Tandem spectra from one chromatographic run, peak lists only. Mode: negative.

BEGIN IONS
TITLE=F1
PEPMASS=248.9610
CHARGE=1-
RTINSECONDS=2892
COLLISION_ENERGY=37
112.119 9
112.986 100
113.105 10
149.106 9
END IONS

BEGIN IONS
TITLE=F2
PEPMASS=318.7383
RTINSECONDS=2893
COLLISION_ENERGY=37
71.706 12
71.709 11
73.811 6
79.011 6
87.191 5
101.265 5
115.725 6
122.428 6
126.905 28
318.739 100
END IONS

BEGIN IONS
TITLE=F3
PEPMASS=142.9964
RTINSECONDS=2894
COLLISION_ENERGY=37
64.016 10
72.098 19
75.009 100
139.863 11
END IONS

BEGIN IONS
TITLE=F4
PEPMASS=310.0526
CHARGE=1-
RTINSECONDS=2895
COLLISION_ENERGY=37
69.644 23
71.873 54
99.496 22
102.056 52
103.845 25
106.410 22
170.044 42
174.078 100
END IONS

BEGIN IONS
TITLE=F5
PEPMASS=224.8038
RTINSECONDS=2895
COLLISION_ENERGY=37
126.905 100
224.804 65
END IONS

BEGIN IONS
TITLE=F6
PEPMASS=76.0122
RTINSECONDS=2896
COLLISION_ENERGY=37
50.100 13
58.806 13
68.749 13
72.389 30
76.012 100
END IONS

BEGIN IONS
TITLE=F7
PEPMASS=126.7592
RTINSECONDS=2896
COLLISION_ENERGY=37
126.905 100
127.052 1
END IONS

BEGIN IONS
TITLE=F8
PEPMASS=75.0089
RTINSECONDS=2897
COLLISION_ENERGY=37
72.993 7
75.009 100
END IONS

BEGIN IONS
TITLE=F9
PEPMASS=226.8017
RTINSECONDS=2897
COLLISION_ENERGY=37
57.491 3
60.587 2
66.834 3
67.806 3
75.419 3
76.321 2
81.583 3
126.905 32
226.802 100
END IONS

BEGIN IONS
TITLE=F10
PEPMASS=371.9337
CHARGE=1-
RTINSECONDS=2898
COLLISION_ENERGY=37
71.635 7
87.662 5
101.932 6
108.719 6
112.071 6
126.905 100
130.794 6
133.803 5
137.530 6
161.627 7
END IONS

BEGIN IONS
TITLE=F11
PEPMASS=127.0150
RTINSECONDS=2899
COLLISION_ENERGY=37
126.905 100
END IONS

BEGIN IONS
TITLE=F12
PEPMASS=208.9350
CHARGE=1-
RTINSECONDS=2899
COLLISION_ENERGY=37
50.699 52
72.584 100
76.200 55
80.498 52
96.568 57
185.992 60
END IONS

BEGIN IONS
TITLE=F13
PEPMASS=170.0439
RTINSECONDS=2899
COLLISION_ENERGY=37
51.652 10
54.757 9
69.149 10
102.056 100
104.348 10
110.146 9
120.282 10
134.866 10
159.404 9
END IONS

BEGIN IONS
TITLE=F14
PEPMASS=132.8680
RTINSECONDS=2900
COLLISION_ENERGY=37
51.602 8
56.813 8
62.479 8
66.481 9
72.498 12
92.275 8
109.086 8
132.868 100
END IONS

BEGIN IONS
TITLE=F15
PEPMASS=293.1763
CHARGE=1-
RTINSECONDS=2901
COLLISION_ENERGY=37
71.014 9
136.090 11
192.116 9
193.160 27
205.124 8
220.148 36
221.155 100
236.106 85
249.187 10
293.177 20
END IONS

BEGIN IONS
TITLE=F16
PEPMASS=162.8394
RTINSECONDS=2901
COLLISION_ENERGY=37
58.113 6
58.956 5
69.668 7
72.758 11
73.895 6
82.485 5
133.261 6
162.840 100
END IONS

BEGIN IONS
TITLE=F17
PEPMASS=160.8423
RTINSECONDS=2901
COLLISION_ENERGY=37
50.630 7
51.267 6
73.358 7
89.944 6
91.614 6
134.300 6
160.843 100
END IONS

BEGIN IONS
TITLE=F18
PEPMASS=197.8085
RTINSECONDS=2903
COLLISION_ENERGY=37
130.087 14
160.843 43
162.840 96
184.066 4
197.809 100
END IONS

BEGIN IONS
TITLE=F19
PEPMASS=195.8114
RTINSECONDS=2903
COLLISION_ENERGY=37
160.843 100
195.812 72
END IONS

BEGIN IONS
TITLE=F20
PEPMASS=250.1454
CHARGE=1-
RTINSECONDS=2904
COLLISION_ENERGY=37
63.794 2
71.624 4
71.627 3
75.286 2
124.729 2
250.146 100
END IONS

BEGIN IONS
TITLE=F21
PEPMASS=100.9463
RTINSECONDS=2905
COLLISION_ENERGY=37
84.951 4
100.946 100
END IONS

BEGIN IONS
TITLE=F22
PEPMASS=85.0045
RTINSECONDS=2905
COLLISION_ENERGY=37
69.356 6
71.350 31
85.004 100
END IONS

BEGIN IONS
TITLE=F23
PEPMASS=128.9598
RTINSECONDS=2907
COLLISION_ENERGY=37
54.677 68
62.037 84
81.498 71
85.030 100
101.025 80
END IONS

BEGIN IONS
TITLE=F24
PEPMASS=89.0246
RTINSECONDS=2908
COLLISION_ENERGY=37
71.635 32
89.025 100
END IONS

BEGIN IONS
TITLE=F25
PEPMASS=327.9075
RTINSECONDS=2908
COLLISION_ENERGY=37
126.905 100
END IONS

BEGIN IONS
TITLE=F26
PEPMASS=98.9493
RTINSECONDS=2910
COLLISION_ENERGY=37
82.954 5
98.949 100
END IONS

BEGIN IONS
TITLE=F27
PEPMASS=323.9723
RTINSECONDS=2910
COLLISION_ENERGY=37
126.905 100
251.951 10
END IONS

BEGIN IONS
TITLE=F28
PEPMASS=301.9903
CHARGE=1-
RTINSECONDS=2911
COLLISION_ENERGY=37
71.498 15
126.905 100
END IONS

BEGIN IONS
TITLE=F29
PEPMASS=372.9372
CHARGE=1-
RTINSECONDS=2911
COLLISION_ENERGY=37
126.905 100
END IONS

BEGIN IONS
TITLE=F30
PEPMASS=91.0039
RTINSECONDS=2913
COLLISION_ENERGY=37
72.382 100
72.386 82
END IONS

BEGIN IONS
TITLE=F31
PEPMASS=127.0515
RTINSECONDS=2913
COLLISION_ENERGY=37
126.905 100
END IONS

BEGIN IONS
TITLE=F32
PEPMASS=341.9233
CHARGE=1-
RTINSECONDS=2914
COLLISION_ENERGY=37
126.905 100
END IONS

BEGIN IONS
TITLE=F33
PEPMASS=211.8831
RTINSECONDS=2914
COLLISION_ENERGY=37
126.905 100
211.883 8
END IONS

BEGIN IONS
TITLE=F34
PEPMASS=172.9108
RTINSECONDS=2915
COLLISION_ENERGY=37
62.910 76
105.965 63
116.074 64
129.093 100
144.934 62
END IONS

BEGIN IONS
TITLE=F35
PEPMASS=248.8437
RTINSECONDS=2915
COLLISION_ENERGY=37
98.949 100
126.905 12
248.844 18
END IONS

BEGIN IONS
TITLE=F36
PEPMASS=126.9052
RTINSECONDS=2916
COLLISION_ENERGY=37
126.905 100
END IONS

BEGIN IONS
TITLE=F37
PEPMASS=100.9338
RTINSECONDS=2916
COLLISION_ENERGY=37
84.951 100
END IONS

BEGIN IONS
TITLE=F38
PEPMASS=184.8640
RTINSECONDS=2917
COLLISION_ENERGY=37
126.905 100
184.864 36
END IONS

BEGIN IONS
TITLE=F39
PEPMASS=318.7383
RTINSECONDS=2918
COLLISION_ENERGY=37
51.935 3
71.892 7
124.001 3
126.905 24
144.038 3
290.029 3
301.184 3
318.738 100
END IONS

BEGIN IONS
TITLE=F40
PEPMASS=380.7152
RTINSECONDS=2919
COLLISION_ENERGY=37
126.905 100
380.716 12
END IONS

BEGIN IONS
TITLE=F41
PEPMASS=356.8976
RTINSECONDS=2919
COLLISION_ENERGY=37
126.905 100
END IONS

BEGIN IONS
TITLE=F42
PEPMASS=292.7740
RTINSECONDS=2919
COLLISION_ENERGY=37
126.905 100
292.773 35
END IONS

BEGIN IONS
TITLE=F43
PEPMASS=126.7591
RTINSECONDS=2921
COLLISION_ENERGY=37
126.905 100
END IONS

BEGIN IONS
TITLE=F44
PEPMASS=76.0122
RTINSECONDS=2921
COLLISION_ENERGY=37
51.921 12
70.799 96
73.997 10
76.012 100
END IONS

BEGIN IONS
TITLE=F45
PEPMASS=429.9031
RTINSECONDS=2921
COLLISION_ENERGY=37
59.656 6
67.756 6
89.693 6
116.253 6
126.905 100
137.510 6
226.637 6
END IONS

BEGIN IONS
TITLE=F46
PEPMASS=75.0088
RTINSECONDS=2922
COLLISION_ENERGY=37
72.993 6
75.009 100
END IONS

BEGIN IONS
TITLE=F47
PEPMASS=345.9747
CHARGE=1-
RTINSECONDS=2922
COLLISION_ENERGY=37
93.119 8
100.946 100
129.059 8
165.992 9
312.967 8
324.876 11
335.387 10
END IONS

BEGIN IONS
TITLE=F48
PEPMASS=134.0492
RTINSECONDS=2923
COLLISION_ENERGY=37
50.491 3
51.122 3
69.258 3
74.696 4
92.026 6
107.036 38
116.451 3
134.048 100
END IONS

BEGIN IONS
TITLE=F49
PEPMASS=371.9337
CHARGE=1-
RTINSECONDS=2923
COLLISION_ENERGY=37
126.905 100
END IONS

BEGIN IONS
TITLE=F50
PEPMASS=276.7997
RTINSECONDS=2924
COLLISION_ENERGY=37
126.905 100
276.800 95
END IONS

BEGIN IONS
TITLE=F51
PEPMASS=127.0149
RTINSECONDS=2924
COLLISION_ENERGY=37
126.905 100
END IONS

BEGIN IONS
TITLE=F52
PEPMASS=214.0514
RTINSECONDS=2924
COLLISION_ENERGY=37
52.466 7
90.324 8
214.051 100
END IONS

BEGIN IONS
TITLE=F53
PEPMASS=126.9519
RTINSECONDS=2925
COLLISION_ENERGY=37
126.905 100
END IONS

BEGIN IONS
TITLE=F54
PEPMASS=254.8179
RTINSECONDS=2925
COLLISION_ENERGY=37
126.905 100
254.818 11
END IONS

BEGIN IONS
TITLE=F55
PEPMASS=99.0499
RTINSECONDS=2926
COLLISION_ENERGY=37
82.954 100
END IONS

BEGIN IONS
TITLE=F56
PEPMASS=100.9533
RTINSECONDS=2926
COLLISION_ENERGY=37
84.951 100
END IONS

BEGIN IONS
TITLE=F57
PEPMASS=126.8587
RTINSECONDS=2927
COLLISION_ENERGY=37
126.905 100
END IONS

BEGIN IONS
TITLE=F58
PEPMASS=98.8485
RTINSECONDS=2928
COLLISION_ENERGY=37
82.954 100
END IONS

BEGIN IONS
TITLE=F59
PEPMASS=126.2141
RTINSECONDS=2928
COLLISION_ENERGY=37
71.005 83
78.014 100
126.210 96
END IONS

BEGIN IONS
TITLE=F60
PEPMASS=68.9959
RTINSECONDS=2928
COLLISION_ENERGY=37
50.842 14
53.487 15
54.052 15
57.323 16
57.759 14
67.297 13
68.996 100
END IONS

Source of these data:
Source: Mus musculus
MS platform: Thermo Q Exactive Plus Orbitrap
Run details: treatment: 5 mM glutamine resupply after glutamine-free medium; genotype: GLS2 knockout; time: 60 min after glutamine; material: primary hepatocytes; chromatography: Other; HILICpak VT50 2D column (150 mm x 2.0 mm, 5 µm particle size, Shodex, Japan)
Data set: GLS2KO vs WT mouse hepatocytes
Repository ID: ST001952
